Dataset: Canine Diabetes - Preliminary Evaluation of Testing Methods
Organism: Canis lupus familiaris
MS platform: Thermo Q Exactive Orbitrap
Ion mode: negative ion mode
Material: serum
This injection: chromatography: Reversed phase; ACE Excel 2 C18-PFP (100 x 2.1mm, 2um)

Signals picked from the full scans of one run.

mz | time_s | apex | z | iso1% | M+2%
312.9425 | 63 | 3.2e5 | 1 | 7 | -
126.0197 | 63 | 2.8e5 | - | - | -
227.1148 | 63 | 1.7e5 | - | - | -
298.9167 | 63 | 1.7e5 | - | - | -
307.9290 | 63 | 6.3e4 | 1 | 28 | -
256.0074 | 63 | 5.8e4 | - | - | -
144.9229 | 63 | 5.2e4 | - | - | -
270.9073 | 63 | 5.2e4 | - | - | -
88.9016 | 63 | 3.8e4 | - | - | -
210.9137 | 63 | 3.6e4 | - | - | -
186.0770 | 63 | 3.5e4 | - | - | -
203.9833 | 63 | 3.3e4 | - | - | -
115.0037 | 64 | 2.4e5 | - | - | -
187.1087 | 64 | 2.2e5 | - | - | -
190.9284 | 64 | 2.1e5 | - | - | -
188.9129 | 64 | 1.5e5 | - | - | -
244.9915 | 64 | 1.3e5 | - | - | -
198.9363 | 64 | 1.0e5 | - | - | -
264.9655 | 64 | 9.8e4 | - | - | -
89.0748 | 64 | 8.9e4 | - | - | -
234.0255 | 64 | 8.1e4 | - | - | -
255.8220 | 64 | 6.5e4 | - | - | -
424.9202 | 64 | 5.8e4 | - | - | -
196.9206 | 64 | 5.1e4 | - | - | -
212.0175 | 64 | 4.9e4 | - | - | -
201.0014 | 64 | 4.8e4 | - | - | -
275.9814 | 64 | 4.8e4 | - | - | -
128.0102 | 64 | 3.9e4 | - | - | -
386.0331 | 64 | 3.5e4 | - | - | -
136.9098 | 64 | 3.5e4 | - | - | -
260.9692 | 64 | 3.3e4 | - | - | -
208.9464 | 64 | 3.3e4 | - | - | -
152.9959 | 65 | 1.9e5 | - | - | -
88.8992 | 65 | 9.4e4 | - | - | -
214.0331 | 65 | 7.5e4 | - | - | -
334.9209 | 65 | 7.4e4 | - | - | -
258.0228 | 65 | 6.1e4 | - | - | -
233.0108 | 65 | 4.2e4 | - | - | -
260.0885 | 65 | 3.9e4 | - | - | -
144.0665 | 65 | 3.7e4 | - | - | -
293.0811 | 65 | 1.7e5 | - | - | -
222.0075 | 65 | 1.2e5 | - | - | -
236.9686 | 65 | 7.0e4 | - | - | -
74.0241 | 65 | 4.6e4 | - | - | -
100.9458 | 65 | 4.5e4 | - | - | -
215.0151 | 66 | 3.4e5 | - | - | -
225.0438 | 66 | 2.3e5 | - | - | -
247.0933 | 66 | 1.9e5 | - | - | -
149.0455 | 66 | 1.2e5 | - | - | -
263.0518 | 66 | 1.1e5 | - | - | -
217.0119 | 66 | 1.1e5 | - | - | -
240.9276 | 66 | 9.4e4 | - | - | -
157.0254 | 66 | 8.0e4 | - | - | -
98.9488 | 66 | 7.7e4 | - | - | -
351.0558 | 66 | 4.8e4 | - | - | -
284.9176 | 66 | 4.0e4 | - | - | -
131.0350 | 67 | 4.2e5 | - | - | -
164.8360 | 67 | 3.9e5 | - | - | -
262.0017 | 67 | 3.2e5 | 1 | 7 | -
132.9950 | 67 | 2.6e5 | - | - | -
160.0615 | 67 | 2.6e5 | - | - | -
246.0294 | 67 | 2.6e5 | - | - | -
148.9545 | 67 | 2.5e5 | - | - | -
146.9611 | 67 | 2.0e5 | - | - | -
172.9405 | 67 | 1.6e5 | - | - | -
84.9903 | 67 | 1.4e5 | - | - | -
242.9433 | 67 | 1.3e5 | - | - | -
184.0591 | 67 | 1.1e5 | - | - | -
226.9179 | 67 | 9.0e4 | - | - | -
158.8466 | 67 | 8.6e4 | - | - | -
170.8708 | 67 | 8.2e4 | - | - | -
259.9862 | 67 | 7.2e4 | - | - | -
270.0097 | 67 | 7.0e4 | - | - | -
251.9729 | 67 | 6.8e4 | - | - | -
131.9986 | 67 | 6.8e4 | - | - | -
127.0400 | 67 | 6.5e4 | - | - | -
190.0357 | 67 | 5.9e4 | - | - | -
168.9812 | 67 | 5.9e4 | - | - | -
189.0041 | 67 | 5.7e4 | - | - | -
266.9449 | 67 | 5.5e4 | - | - | -
241.9443 | 67 | 5.1e4 | - | - | -
176.0563 | 67 | 4.8e4 | - | - | -
172.0615 | 67 | 4.8e4 | - | - | -
314.0169 | 67 | 4.2e4 | - | - | -
256.9551 | 67 | 4.2e4 | - | - | -
268.9526 | 67 | 4.1e4 | - | - | -
213.0168 | 67 | 4.0e4 | - | - | -
152.9860 | 67 | 3.8e4 | - | - | -
166.8331 | 67 | 3.6e4 | - | - | -
218.9458 | 68 | 3.5e5 | - | - | -
180.9732 | 68 | 2.5e5 | - | - | -
248.9602 | 68 | 2.1e5 | - | - | -
152.9784 | 68 | 1.1e5 | - | - | -
210.9721 | 68 | 7.9e4 | - | - | -
114.0560 | 68 | 7.3e4 | - | - | -
293.0488 | 68 | 6.0e4 | - | - | -
275.0384 | 68 | 6.0e4 | - | - | -
224.9627 | 68 | 5.8e4 | - | - | -
170.9435 | 68 | 5.3e4 | - | - | -
267.9943 | 68 | 5.0e4 | - | - | -
